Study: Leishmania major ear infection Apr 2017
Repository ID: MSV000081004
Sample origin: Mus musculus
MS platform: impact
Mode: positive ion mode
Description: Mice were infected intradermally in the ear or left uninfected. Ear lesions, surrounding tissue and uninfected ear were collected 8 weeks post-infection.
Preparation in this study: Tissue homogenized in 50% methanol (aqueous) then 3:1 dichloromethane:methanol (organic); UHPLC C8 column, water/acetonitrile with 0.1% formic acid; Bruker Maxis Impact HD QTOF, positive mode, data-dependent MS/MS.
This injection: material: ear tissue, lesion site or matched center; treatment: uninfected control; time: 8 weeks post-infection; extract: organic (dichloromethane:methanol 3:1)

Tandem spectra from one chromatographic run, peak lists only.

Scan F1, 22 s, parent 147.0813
strong (>30%): 84.0512 84.0878
medium (5-30%): 102.0645 130.0547
weak (<5%): 87.0515

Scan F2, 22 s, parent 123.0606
strong (>30%): 80.0567 123.0608
medium (5-30%): 78.0414 94.0558 95.0521 96.0501
weak (<5%): 77.0445 84.0510 84.9657 93.0533 97.0002 97.0153 100.0313 103.0108 105.0755 106.0329 111.0306 119.9237

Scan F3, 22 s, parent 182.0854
strong (>30%): 91.0611 123.0495 136.0801
medium (5-30%): 84.9672 92.0639 95.0556 97.9745 98.9853 104.0021 107.0009 107.0568 113.9667 117.0640 118.0707 118.9489 119.0562 137.0838 147.0479

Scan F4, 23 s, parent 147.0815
strong (>30%): 84.0509 84.0874
medium (5-30%): 84.9660 130.0540
weak (<5%): 85.0360

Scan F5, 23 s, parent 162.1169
strong (>30%): 84.9657 162.1179
medium (5-30%): 84.0576 85.0333 95.0586 97.0117 102.0967 102.9756 103.0456 104.0508 110.0026 116.0781 116.9769 120.9875 121.9964 130.0542 146.9863 152.9590

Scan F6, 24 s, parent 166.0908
strong (>30%): 103.0603 120.0860
medium (5-30%): 79.0615 84.9665 93.0762 105.0508 121.0896

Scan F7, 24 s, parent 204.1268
strong (>30%): 84.0886 84.9661 85.0355
medium (5-30%): 84.0502 86.0397 86.1036 102.9734 118.0731 140.0086 142.9792 152.9591 158.0214 160.9904 165.0119 174.9906 186.0076 189.0006 204.1269

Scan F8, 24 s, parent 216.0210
strong (>30%): 84.0509 84.9670 86.1010 102.9766 130.0539 139.0514 153.0211 174.9933
medium (5-30%): 88.0327 119.0671 119.9820 121.0471 136.9368 168.0007 168.9813 172.9526 184.9699 211.0053

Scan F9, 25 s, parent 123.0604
strong (>30%): 80.0569 123.0612
medium (5-30%): 78.0411 95.0535 96.0503 104.0023 105.0519
weak (<5%): 79.0451 81.0604 93.0264 94.0553 104.9643

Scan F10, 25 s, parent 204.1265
strong (>30%): 76.0468 84.9665 85.0353 160.9909 204.1295
medium (5-30%): 84.0520 84.0856 86.1020 102.9778 116.0789 118.9481 158.0194 158.9758 158.9927 172.9596 174.9859 176.9807 184.9703

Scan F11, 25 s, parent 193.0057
strong (>30%): 84.9670
medium (5-30%): 78.9958 79.0049 84.0519 86.1039 90.9546 98.0547 100.9928 107.9649 113.9703 119.0064 120.9847 133.0156 135.0533 152.9623 164.0724 168.9356 172.9512

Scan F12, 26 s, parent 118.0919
strong (>30%): 118.0911
medium (5-30%): 78.9795 84.9670 85.9896 91.0565 92.0672 93.0755 103.0582 104.0051 104.0556 105.0518
weak (<5%): 95.9569

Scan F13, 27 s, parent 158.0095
strong (>30%): 84.9684 133.9839 142.9894
medium (5-30%): 79.0016 84.0507 94.9959 97.0127 104.0007 106.9976 115.9753 118.9466 124.9771 125.9773 126.0306 134.9828 139.9940 143.9897 152.9559

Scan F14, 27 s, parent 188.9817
strong (>30%): 84.0512 84.9657
medium (5-30%): 79.0037 82.0858 97.0031 98.1078 111.0247 115.0327 125.9864 129.1027 140.0051 140.9685 152.9539 158.0098 158.9795 170.9638 176.9881 187.0154

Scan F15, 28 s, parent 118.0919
strong (>30%): 103.0596 104.0033 118.0925
medium (5-30%): 84.9680 85.9931 86.0420 94.9975 96.9998 113.0090
weak (<5%): 78.9943 92.0563 105.0546

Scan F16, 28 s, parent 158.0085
strong (>30%): 84.9664 97.0000 124.9800 133.9861 142.9901 143.9882
medium (5-30%): 79.0034 86.9862 90.9568 97.9753 104.0020 115.9759 120.9326 121.9999 125.0080 131.9809 134.9823 145.9940

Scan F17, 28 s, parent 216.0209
strong (>30%): 84.0513 84.9659 140.0081 168.9835 174.9896 184.9742
medium (5-30%): 90.9569 102.9752 107.0056 120.9898 158.0141 165.0152 176.0198 177.0371 188.9515 193.0065 199.9897 204.0204

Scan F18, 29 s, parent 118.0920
strong (>30%): 104.0025 118.0925
medium (5-30%): 76.9363 81.9835 84.9650 85.9932 90.9576 95.0180 95.0537 97.0029 102.9533 103.0617 105.0516 113.0089 115.0108

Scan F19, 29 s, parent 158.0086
strong (>30%): 133.9850 142.9898
medium (5-30%): 79.0044 84.0483 85.9935 95.0015 97.0125 97.9726 98.0711 106.9642 106.9999 115.9759 124.9799 125.0023 142.9677 144.0028
weak (<5%): 104.0009 140.1610

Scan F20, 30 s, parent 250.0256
strong (>30%): 234.9532
medium (5-30%): 74.9408 84.0535 84.9670 98.9948 116.0335 140.0063 164.0569 172.9617 204.0210 207.0693 212.9139 218.0311 218.9498 231.9977 232.0107 236.9545 237.9740

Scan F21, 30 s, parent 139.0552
strong (>30%): 93.0512 121.0453 139.0554
medium (5-30%): 94.0540 95.0671 97.0467 122.0478

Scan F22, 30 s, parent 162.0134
strong (>30%): 84.0508 84.9673 133.9858 142.9911
medium (5-30%): 75.9986 79.0609 80.0205 84.0919 85.0343 102.9755 106.9987 115.9739 117.0025 120.0861 132.0118 132.9719 134.9477 140.0030

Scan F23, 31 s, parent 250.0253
strong (>30%): 234.9527
medium (5-30%): 84.0470 96.0890 110.0262 118.9170 136.0671 138.9723 140.0077 158.0137 164.1123 164.9941 172.9578 176.0315 190.0302 198.9334 200.9415 202.9482 218.9581

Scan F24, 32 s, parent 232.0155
strong (>30%): 84.9660 121.9982 140.0071 158.0174
medium (5-30%): 83.0490 84.0537 84.0872 86.1030 90.9525 101.9573 102.9777 166.9672 168.9783 176.0248 186.0159 190.9639 204.0199 212.9238

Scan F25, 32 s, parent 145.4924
strong (>30%): 84.0502 84.0880 133.9841 142.9904
medium (5-30%): 77.9975 81.0387 84.9662 87.0002 93.0085 97.9772 100.0293 104.0033 115.9843 117.0621 121.9958 130.0522 130.0922 143.9908

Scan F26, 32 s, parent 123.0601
strong (>30%): 80.0581 123.0606
medium (5-30%): 74.9447 77.0463 78.0427 84.0516 85.9919 88.9662 95.0572 96.0466 97.0005 102.9779 104.0037 105.0472 105.0633 105.9983 116.9944
weak (<5%): 106.0299

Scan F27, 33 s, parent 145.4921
strong (>30%): 84.0534 133.9845 142.9884
medium (5-30%): 78.9929 84.0833 84.9680 85.0531 85.9906 88.9578 93.0201 102.9740 104.0046 108.9640 109.0369 115.0100 118.0421 124.9772 134.9396

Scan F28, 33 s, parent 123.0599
strong (>30%): 80.0565 123.0615
medium (5-30%): 78.0400 79.0565 81.0388 94.0596 94.9960 95.0580 96.0530 97.0155 98.9935 100.0155 102.9613 105.0524 106.0371 106.0750 115.9740
weak (<5%): 79.0051

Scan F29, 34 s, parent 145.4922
strong (>30%): 84.0508 142.9918
medium (5-30%): 78.9936 84.0852 84.9671 91.0613 98.0283 104.0047 104.9933 105.0465 118.0382 120.9823 122.0271 124.9789 125.9788 128.0589 133.9863 142.9022

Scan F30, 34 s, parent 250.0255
strong (>30%): 234.9527
medium (5-30%): 84.9659 102.9773 116.9935 135.0367 144.0350 165.9791 198.9284 199.9303 203.9412 208.9273 209.9683 216.9377 218.9591 230.9534 232.0161
weak (<5%): 180.9213 187.9344

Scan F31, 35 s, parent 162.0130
strong (>30%): 84.0518 84.9646 133.9856 142.9913
medium (5-30%): 74.9650 82.0751 99.0101 102.9583 102.9741 103.9935 106.9717 115.9808 120.0810 134.9492 134.9908 135.0121 152.9521 156.0789

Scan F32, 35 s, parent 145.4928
strong (>30%): 84.0505 124.9798 133.9848 142.9883
medium (5-30%): 84.9648 86.9667 94.9974 97.0047 98.9931 102.9738 104.0031 114.0296 116.9695 117.0639 118.0726 123.0029 130.0590 143.9876

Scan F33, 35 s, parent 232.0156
strong (>30%): 84.9665 86.1034 140.0071 158.0177
medium (5-30%): 112.0586 121.9955 154.9459 168.9252 169.9359 176.0272 186.0084 191.9434 204.9491 207.9582 212.9222 213.9245 214.9595 216.9551

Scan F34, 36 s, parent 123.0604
strong (>30%): 80.0574 96.0509 123.0607
medium (5-30%): 76.9889 78.9914 79.0055 79.0567 84.9644 88.9871 94.0545 94.9979 99.9578 101.0244 104.0038 105.0046 105.0516 106.9685 115.9739

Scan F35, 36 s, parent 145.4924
strong (>30%): 84.0509 133.9844 142.9891
medium (5-30%): 83.0584 84.9660 85.9910 95.0590 96.9997 98.0257 104.0001 105.0210 106.9688 113.0052 116.9770 120.9892 124.9807 134.9837 137.9308

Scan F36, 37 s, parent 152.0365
strong (>30%): 110.0402 123.0209 134.9456 135.9471
medium (5-30%): 79.0049 79.9947 88.9527 88.9598 97.0005 97.0110 99.0239 103.9979 105.0051 106.9706 108.0487 114.9740 115.0135 116.9375

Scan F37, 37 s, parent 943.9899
strong (>30%): 943.9907
medium (5-30%): 86.1004 115.0905 169.9923 227.0812 520.2724 555.1336 605.3633 629.9017 673.1885 706.6985 731.8898 740.6819 761.8307 866.1588 894.6819 899.1105 937.0731

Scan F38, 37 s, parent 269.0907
strong (>30%): 137.0505
medium (5-30%): 119.0393 136.0680 138.0547 139.0564 158.0007 234.9548 235.9530 264.9138
weak (<5%): 110.0374 152.9563 169.9352 200.9505 253.9706

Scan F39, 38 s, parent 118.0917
strong (>30%): 104.0023
medium (5-30%): 76.9874 78.9900 84.9666 85.9932 86.9715 91.0591 93.0537 94.9987 103.0604 105.0477 113.0041 114.0060 118.0922
weak (<5%): 95.0544

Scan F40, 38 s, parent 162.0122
strong (>30%): 84.9666 133.9870 142.9910
medium (5-30%): 81.9849 84.0527 95.0009 97.0028 102.9792 103.9999 106.9700 110.0454 111.0281 115.0094 124.9826 132.9921 134.1481 137.0501 152.9594

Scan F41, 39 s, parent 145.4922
strong (>30%): 124.9790 133.9867 142.9886
medium (5-30%): 78.9902 84.0503 85.9949 86.0082 97.0020 101.0371 104.0016 106.9681 108.9652 115.0206 115.9739 121.9965 134.1514 134.1739 143.9854

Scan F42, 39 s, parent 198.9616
strong (>30%): 84.9663 134.9491 156.9630 174.9802 176.9822 188.9737
medium (5-30%): 116.9370 122.9814 124.9763 134.0360 138.9571 142.0395 152.9606 158.9738 170.9665 190.9716 193.0145 198.9650

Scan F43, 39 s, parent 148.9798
strong (>30%): 84.9667
medium (5-30%): 85.9702 88.0185 94.9944 97.0140 102.9759 105.0099 111.0259 124.9803 130.0579 133.0577 135.0012 142.9880
weak (<5%): 84.0230 86.9969 107.0798 123.0187 134.9468

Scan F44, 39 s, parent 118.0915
strong (>30%): 94.9965 103.0602 104.0028 118.0920
medium (5-30%): 77.9485 84.9684 91.0586 96.9995 105.0015 105.0366 113.0042
weak (<5%): 81.9842

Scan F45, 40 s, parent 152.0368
strong (>30%): 105.0090 116.9378 134.9477
medium (5-30%): 74.9402 78.9938 84.0440 85.9895 86.9989 94.9928 103.9950 114.9749 115.0097 125.0103 128.0508 128.9926 139.0250 142.9948 146.0425

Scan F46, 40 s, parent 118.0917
strong (>30%): 104.0022
medium (5-30%): 78.9917 84.0581 85.9933 88.0243 91.0630 93.0740 95.9932 97.0014 98.9804 103.0614 105.0509 110.0701 118.0933
weak (<5%): 94.9965 105.0043

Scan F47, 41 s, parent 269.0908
strong (>30%): 137.0516
medium (5-30%): 84.9668 110.0413 119.0412 136.0662 138.0536 252.9652 264.9149
weak (<5%): 94.0465 235.9503

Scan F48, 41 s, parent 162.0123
strong (>30%): 84.9645 124.9788 133.9855 142.9904
medium (5-30%): 75.9537 79.0012 84.0229 84.0510 99.9701 104.0043 105.9984 111.9699 115.9747 116.0520 116.9851 138.9583 147.0013 152.9615

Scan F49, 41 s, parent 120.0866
strong (>30%): 97.0007 103.0599 120.0862
medium (5-30%): 77.0470 78.9910 84.9682 90.9536 91.0593 93.0355 95.0572 95.9966 102.9769 104.0632 105.0003 105.0499 115.0141
weak (<5%): 93.0531 113.0121

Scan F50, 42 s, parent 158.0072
strong (>30%): 133.9849 142.9901
medium (5-30%): 79.0045 97.0151 104.0021 106.9697 106.9983 115.9733 124.9794 125.0091 134.9810 143.9879 152.9578
weak (<5%): 134.9439

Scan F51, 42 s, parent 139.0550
strong (>30%): 93.0513 95.0668 121.0450 139.0556
medium (5-30%): 82.0338 83.0457 84.0218 86.0187 97.0120 104.0038 113.0070 120.0854 122.0275 122.0486 134.9491 134.9855 135.9831 135.9979

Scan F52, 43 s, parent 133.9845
strong (>30%): 94.9975 124.9797 133.9841
medium (5-30%): 88.9599 97.0128 97.9992 103.9995 105.0076 106.9667 111.9661 115.9801 116.9378
weak (<5%): 74.9390 84.0538 87.0524 104.0243 104.9102 112.9932

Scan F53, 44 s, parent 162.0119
strong (>30%): 142.9895
medium (5-30%): 84.9646 90.0655 94.9011 98.9945 102.9795 104.0013 116.9728 117.9832 119.0288 120.0879 124.9573 124.9782 131.9832 133.9867 134.9478 141.0030 152.9567

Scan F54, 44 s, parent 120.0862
strong (>30%): 97.0015 103.0596 120.0874
medium (5-30%): 78.9935 81.0400 84.9687 91.0628 93.0765 95.0571 96.9798 102.9877 104.0034 105.0011 105.0213 105.0505 106.9876 113.0042 115.0136

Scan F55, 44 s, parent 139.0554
strong (>30%): 93.0518 121.0437
medium (5-30%): 79.0071 83.0187 88.9602 94.9964 104.0015 105.0004 111.0264 114.0851 121.0052 132.9975 135.9837 139.0540
weak (<5%): 81.0515 98.9438 120.0230 124.9691

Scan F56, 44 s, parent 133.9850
strong (>30%): 104.0021 133.9849
medium (5-30%): 74.9836 79.0045 84.0224 97.0017 105.0076 111.0165 115.9771 116.9381 124.9800
weak (<5%): 87.0013 94.9942 106.9721 109.9993 116.1318 125.9758 128.0001

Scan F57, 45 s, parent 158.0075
strong (>30%): 133.9841 142.9901
medium (5-30%): 79.0046 97.0150 104.0033 106.9969 115.9728 124.9809 143.9886
weak (<5%): 134.9820

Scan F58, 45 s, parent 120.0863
strong (>30%): 97.0011 103.0603 120.0860
medium (5-30%): 78.9911 79.0645 84.9542 84.9659 91.0598 93.0489 95.0547 104.0657 105.0510 114.9958 118.0733
weak (<5%): 80.0550 91.0434 93.0769 102.9721

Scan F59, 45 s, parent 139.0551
strong (>30%): 93.0523 121.0442 139.0560
medium (5-30%): 79.9940 84.9693 95.0023 95.0677 96.0160 96.0838 96.0935 96.9997 111.9568 115.0143 118.9317 122.0450 123.0728 134.9838
weak (<5%): 120.9841

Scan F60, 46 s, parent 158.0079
strong (>30%): 133.9849 142.9897
medium (5-30%): 84.9675 97.0135 115.9749 124.9789 125.0070 152.9592
weak (<5%): 104.0000 116.9806 134.9473 151.9918
